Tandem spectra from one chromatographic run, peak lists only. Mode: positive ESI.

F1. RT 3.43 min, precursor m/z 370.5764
<mz_values>235.121 236.124 120.080 157.134 166.061 306.158 158.138 354.893 284.126 159.091 110.072 355.286 187.074 210.101 207.129 299.136 208.130 211.057 268.121 305.183 147.112 200.141 314.153 220.095 225.176 307.161 350.205 185.127</mz_values>
<intensity_values>100 96 60 57 40 40 35 33 33 33 32 28 27 27 26 25 23 23 23 23 22 22 21 21 21 21 21 21</intensity_values>

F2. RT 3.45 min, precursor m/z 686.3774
<mz_values>327.133 440.214 345.141 229.154 441.223 328.137 588.305 299.138 458.231 187.108 346.153 293.121 283.141 470.214 221.130 475.303 541.873 215.143 342.248 411.224 423.231 223.117 301.121 197.128 230.164 309.150 202.079 216.104</mz_values>
<intensity_values>100 77 62 53 29 22 20 19 19 17 17 16 15 14 14 14 13 13 13 13 12 12 11 11 11 11 11 11</intensity_values>

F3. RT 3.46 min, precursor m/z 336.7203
<mz_values>147.118 120.080 274.896 240.948 215.953 294.067 243.122 270.944 276.905 306.991 170.032 260.730 129.100 278.913 112.098 254.066 254.104 288.883 299.915 310.924 317.148 267.135 276.003 152.140 93.972 239.108 293.075 311.112</mz_values>
<intensity_values>100 95 94 80 70 70 68 68 67 66 65 65 64 64 62 62 61 61 61 61 61 60 60 59 58 58 58 57</intensity_values>

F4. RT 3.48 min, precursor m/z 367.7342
<mz_values>235.120 240.136 290.895 312.142 157.136 173.125 292.108 185.128 294.184 306.148 291.126 344.191 339.191 210.110 338.074 110.079 209.102 275.121 127.100 297.895 351.182 120.076 166.093 227.100 197.010 247.132 262.916 297.150</mz_values>
<intensity_values>100 81 74 70 67 66 63 60 51 50 50 49 48 47 45 44 43 42 42 42 42 41 41 41 40 40 40 40</intensity_values>

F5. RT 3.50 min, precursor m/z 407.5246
<mz_values>136.076 165.053 182.078 120.082 260.121 173.133 345.184 243.134 159.092 398.272 282.147 331.193 376.684 319.140 171.083 362.850 379.182 128.106 359.058 398.189 364.877 383.096 187.143 333.134 115.087 118.065 127.037 130.088</mz_values>
<intensity_values>100 50 48 45 31 26 22 22 20 19 19 19 18 18 18 17 17 17 17 17 17 17 17 17 16 16 16 16</intensity_values>

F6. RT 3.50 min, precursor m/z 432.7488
<mz_values>129.103 157.060 175.071 203.069 120.081 242.183 215.133 265.152 228.171 315.158 341.249 256.165 283.100 112.039 131.084 272.123 173.095 313.154 394.252 369.094 351.076 178.077 260.086 326.038 326.167 136.080 270.124 417.219</mz_values>
<intensity_values>100 72 47 46 45 41 39 31 30 29 27 26 26 25 25 24 24 22 22 22 21 21 20 20 19 18 18 18</intensity_values>

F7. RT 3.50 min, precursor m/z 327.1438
<mz_values>136.078 215.139 262.927 258.927 237.768 288.122 119.051 250.891 166.082 260.139 283.157 295.143 183.110 184.100 233.114 252.100 272.950 274.128 304.158 251.125 244.097 286.092 257.111</mz_values>
<intensity_values>100 56 46 44 43 39 38 38 38 38 38 38 37 36 36 36 36 36 35 34 34 34 33</intensity_values>

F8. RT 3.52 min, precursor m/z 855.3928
<mz_values>855.390 368.144 532.638 742.349 621.719 182.102 560.299 478.733 600.227 784.762 526.304 630.379 350.127 707.342 815.401 852.976 168.068 249.110 253.100 620.236 741.348 686.328 215.142 392.360 672.854 737.277 183.143 416.662</mz_values>
<intensity_values>100 41 41 40 35 31 31 30 29 29 28 28 27 27 27 27 26 26 26 26 26 25 24 24 24 24 24 24</intensity_values>

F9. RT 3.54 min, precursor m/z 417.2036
<mz_values>263.141 120.081 141.103 389.159 295.150 110.072 159.094 143.084 278.129 406.183 272.140 115.085 129.105 407.165 264.145 296.182 166.087 121.085 155.089 250.129 372.651 93.049 306.123 383.275 405.124 312.884 357.856 286.139</mz_values>
<intensity_values>100 73 43 43 39 31 31 31 28 25 24 23 23 21 20 19 16 16 15 15 14 13 13 13 13 13 13 13</intensity_values>

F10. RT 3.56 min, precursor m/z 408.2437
<mz_values>326.174 129.103 118.086 136.078 104.053 183.148 219.080 293.166 120.081 401.243 249.128 211.147 367.247 254.166 327.174 388.891 194.130 343.198 328.178 340.413 165.055 113.068 384.212 282.183 185.097 349.666 373.236 302.170</mz_values>
<intensity_values>100 76 31 28 22 22 19 18 18 16 16 16 15 15 13 12 12 12 12 12 11 11 10 10 10 10 10 10</intensity_values>

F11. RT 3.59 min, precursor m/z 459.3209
<mz_values>187.143 233.151 199.182 132.102 169.131 120.079 215.140 328.231 229.155 159.092 323.083 234.151 249.098 202.073 200.185 337.149 243.135 212.172 230.112 237.148 374.836 250.094 167.098 435.762 277.161 321.133 256.107 349.219</mz_values>
<intensity_values>100 90 72 63 48 44 40 36 33 32 31 30 28 28 27 26 26 24 23 23 23 23 22 22 22 22 22 22</intensity_values>

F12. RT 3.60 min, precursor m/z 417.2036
<mz_values>159.114 120.080 110.073 389.158 263.138 307.136 338.914 143.122 295.147 183.151 223.164 270.195 358.142 229.162 231.773 320.203 216.139 277.131 326.173 341.660 322.247 357.652 252.160 284.199 219.128 323.123 340.683 364.653</mz_values>
<intensity_values>100 88 86 81 74 74 72 71 67 63 61 60 58 55 55 55 53 53 53 53 52 52 51 51 50 50 50 50</intensity_values>

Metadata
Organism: Homo sapiens
Acquired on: maXis
Preparation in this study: Sputum extracted sequentially with ethyl acetate then methanol, dried, redissolved in methanol. Bruker maXis qTOF, water/acetonitrile gradient with 0.1% formic acid, positive mode data-dependent MS/MS.
Extract: ethyl acetate then methanol
Clinical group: cystic fibrosis
Material: sputum
Method: maXis qTOF, positive mode
Project: 4y longitudinal
Repository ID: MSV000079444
